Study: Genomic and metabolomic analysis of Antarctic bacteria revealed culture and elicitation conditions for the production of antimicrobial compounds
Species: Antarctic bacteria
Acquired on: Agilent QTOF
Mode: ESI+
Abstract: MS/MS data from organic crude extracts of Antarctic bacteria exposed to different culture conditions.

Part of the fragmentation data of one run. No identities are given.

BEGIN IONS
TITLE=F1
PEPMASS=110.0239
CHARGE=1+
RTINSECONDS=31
51.003 31
52.011 12
52.996 16
53.932 15
55.928 100
56.927 7
67.926 5
END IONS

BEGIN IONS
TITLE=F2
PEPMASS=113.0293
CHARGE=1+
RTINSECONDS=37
50.014 41
51.020 45
53.937 20
55.934 36
57.935 100
57.985 8
58.995 61
64.030 13
71.928 15
END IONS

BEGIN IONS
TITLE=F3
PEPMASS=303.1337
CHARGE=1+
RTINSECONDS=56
61.028 12
115.053 100
116.058 11
140.050 29
167.068 14
168.066 19
193.076 15
195.092 13
205.076 24
206.082 15
END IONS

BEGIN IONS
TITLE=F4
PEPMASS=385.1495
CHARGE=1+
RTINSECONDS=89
55.041 73
77.017 83
81.047 45
88.889 57
89.015 100
98.035 75
129.022 47
129.035 69
206.032 91
215.030 71
END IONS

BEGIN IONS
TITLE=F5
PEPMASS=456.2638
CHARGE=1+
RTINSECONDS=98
107.058 40
130.063 42
192.077 34
204.080 100
205.086 41
295.123 32
296.131 71
310.130 71
311.137 29
312.149 24
END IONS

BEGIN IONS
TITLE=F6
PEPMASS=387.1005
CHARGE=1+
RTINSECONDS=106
58.996 17
70.065 100
71.068 8
77.038 42
89.038 10
105.034 24
106.038 10
115.053 9
141.057 8
169.052 18
END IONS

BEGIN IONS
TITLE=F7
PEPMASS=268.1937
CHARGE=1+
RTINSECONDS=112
65.032 19
66.039 28
77.031 36
80.041 26
91.044 25
106.053 14
118.052 34
166.045 19
167.054 100
168.062 35
END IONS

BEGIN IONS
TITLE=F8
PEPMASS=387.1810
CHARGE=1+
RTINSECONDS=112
51.017 3
77.030 63
79.046 42
91.044 7
93.060 5
103.042 21
104.047 3
105.059 100
106.061 10
117.059 3
END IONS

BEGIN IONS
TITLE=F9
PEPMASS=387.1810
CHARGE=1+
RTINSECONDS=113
51.017 20
70.058 4
77.031 51
79.045 69
80.048 3
91.043 8
103.042 20
104.050 9
105.059 100
106.060 6
END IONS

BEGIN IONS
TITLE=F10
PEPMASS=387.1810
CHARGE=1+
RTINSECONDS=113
51.016 3
77.029 40
78.035 4
79.044 60
80.045 4
91.042 9
103.041 21
104.048 4
105.057 100
106.059 18
END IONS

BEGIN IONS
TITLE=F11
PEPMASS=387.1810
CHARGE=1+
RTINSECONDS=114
51.017 12
57.064 8
77.030 60
79.045 39
91.044 8
103.043 38
104.048 5
105.058 100
106.062 13
110.980 5
END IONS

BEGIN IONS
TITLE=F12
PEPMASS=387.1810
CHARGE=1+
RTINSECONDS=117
51.017 6
53.032 3
77.030 66
78.033 7
79.045 39
80.050 6
91.043 8
103.043 22
105.058 100
106.060 7
END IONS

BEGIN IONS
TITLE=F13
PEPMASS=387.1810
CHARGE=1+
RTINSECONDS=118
51.016 4
77.030 45
79.045 34
88.010 3
91.043 10
93.059 6
103.042 15
105.058 100
106.061 9
END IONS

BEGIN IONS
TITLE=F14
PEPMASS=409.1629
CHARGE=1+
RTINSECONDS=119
57.028 27
91.043 100
118.055 23
130.943 17
135.030 35
270.081 4
321.075 27
END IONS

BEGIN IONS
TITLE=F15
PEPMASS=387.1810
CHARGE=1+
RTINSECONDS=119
51.017 4
77.030 53
78.034 4
79.046 47
80.049 3
88.011 5
91.045 7
103.044 13
105.058 100
106.062 8
END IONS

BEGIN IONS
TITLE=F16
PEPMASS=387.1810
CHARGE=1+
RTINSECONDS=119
65.031 7
77.030 52
78.032 7
79.045 56
80.048 11
88.011 6
103.042 28
104.047 5
105.058 100
106.061 16
END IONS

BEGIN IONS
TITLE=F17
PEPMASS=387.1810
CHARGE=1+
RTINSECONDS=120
65.050 4
77.053 50
78.056 6
79.069 35
91.071 7
103.073 20
105.090 100
106.093 6
END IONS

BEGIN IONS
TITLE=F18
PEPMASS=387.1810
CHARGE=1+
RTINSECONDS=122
51.017 4
65.032 4
77.030 43
79.046 44
80.049 5
103.041 15
105.058 100
106.060 6
END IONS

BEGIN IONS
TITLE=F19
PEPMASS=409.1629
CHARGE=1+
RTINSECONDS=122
115.037 58
117.056 32
130.050 53
132.025 46
229.039 33
252.007 100
254.056 30
280.046 29
334.034 32
347.041 66
END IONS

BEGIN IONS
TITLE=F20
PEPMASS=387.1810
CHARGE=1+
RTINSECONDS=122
77.029 52
79.045 40
80.049 3
91.045 8
103.042 21
105.057 100
106.060 3
END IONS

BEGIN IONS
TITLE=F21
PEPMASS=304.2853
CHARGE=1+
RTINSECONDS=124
55.047 24
56.044 100
57.045 10
57.063 30
58.058 20
60.038 39
77.030 24
88.063 26
117.046 13
119.048 11
END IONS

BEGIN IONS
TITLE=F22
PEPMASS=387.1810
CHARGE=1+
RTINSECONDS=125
51.016 3
77.030 50
78.032 7
79.044 49
91.044 5
103.042 20
105.057 100
106.059 10
END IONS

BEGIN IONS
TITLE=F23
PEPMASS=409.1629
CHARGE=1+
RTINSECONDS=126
55.053 46
69.042 38
81.069 42
91.054 49
93.073 35
134.985 100
191.082 54
214.059 38
250.078 48
251.070 37
END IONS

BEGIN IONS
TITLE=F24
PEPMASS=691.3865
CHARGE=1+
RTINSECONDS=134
95.087 35
106.065 22
132.079 24
140.065 60
144.078 39
174.129 100
199.131 24
252.171 23
480.208 21
491.255 29
END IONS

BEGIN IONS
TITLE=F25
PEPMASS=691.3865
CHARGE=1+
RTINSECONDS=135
57.068 87
79.053 54
118.066 34
118.085 40
159.099 46
174.127 100
179.083 32
182.094 38
215.158 43
302.169 34
END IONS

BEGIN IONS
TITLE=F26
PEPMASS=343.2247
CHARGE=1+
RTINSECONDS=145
65.010 100
70.034 49
95.007 66
104.988 65
139.988 80
169.021 66
191.001 40
214.990 57
239.992 50
260.932 70
END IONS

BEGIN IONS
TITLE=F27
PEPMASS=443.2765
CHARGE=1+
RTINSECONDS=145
55.031 53
79.023 27
81.037 100
85.028 42
91.016 30
92.012 42
93.019 37
105.026 39
130.010 25
197.021 49
END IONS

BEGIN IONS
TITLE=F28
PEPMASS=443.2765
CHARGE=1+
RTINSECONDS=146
54.994 78
67.026 54
69.044 71
77.007 61
81.036 52
93.032 100
103.012 61
129.019 50
130.011 60
158.031 58
END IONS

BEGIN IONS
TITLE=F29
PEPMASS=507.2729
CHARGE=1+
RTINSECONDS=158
56.060 65
105.070 19
133.100 100
147.112 31
158.096 17
179.086 5
206.075 24
207.092 32
211.079 45
219.117 37
END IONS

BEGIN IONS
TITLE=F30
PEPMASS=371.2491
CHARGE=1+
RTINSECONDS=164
157.088 11
158.095 8
182.096 8
184.113 15
198.127 8
325.170 5
339.186 100
340.189 26
341.191 5
END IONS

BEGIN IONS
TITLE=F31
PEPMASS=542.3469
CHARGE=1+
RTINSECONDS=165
52.997 79
61.012 100
118.068 55
130.066 66
132.079 100
145.010 60
146.090 62
157.083 94
158.098 58
201.141 55
END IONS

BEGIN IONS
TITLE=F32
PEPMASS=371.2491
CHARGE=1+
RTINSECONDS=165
157.087 24
158.098 9
167.073 10
182.096 18
183.099 7
184.113 10
325.171 5
339.185 100
340.187 24
341.191 7
END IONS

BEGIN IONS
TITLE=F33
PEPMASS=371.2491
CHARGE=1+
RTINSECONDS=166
145.086 7
157.088 14
167.070 8
182.098 6
184.110 13
325.173 7
326.170 7
339.184 100
340.189 24
341.204 6
END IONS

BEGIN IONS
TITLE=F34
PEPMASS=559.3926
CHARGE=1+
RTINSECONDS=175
158.095 33
198.128 100
199.133 64
341.196 28
355.217 37
356.223 29
371.246 91
514.319 61
515.321 36
528.333 28
END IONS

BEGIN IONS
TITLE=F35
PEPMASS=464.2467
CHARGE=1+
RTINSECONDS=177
77.038 15
105.034 27
107.062 14
118.064 13
133.071 14
166.065 35
167.073 100
168.075 22
182.085 20
204.077 13
END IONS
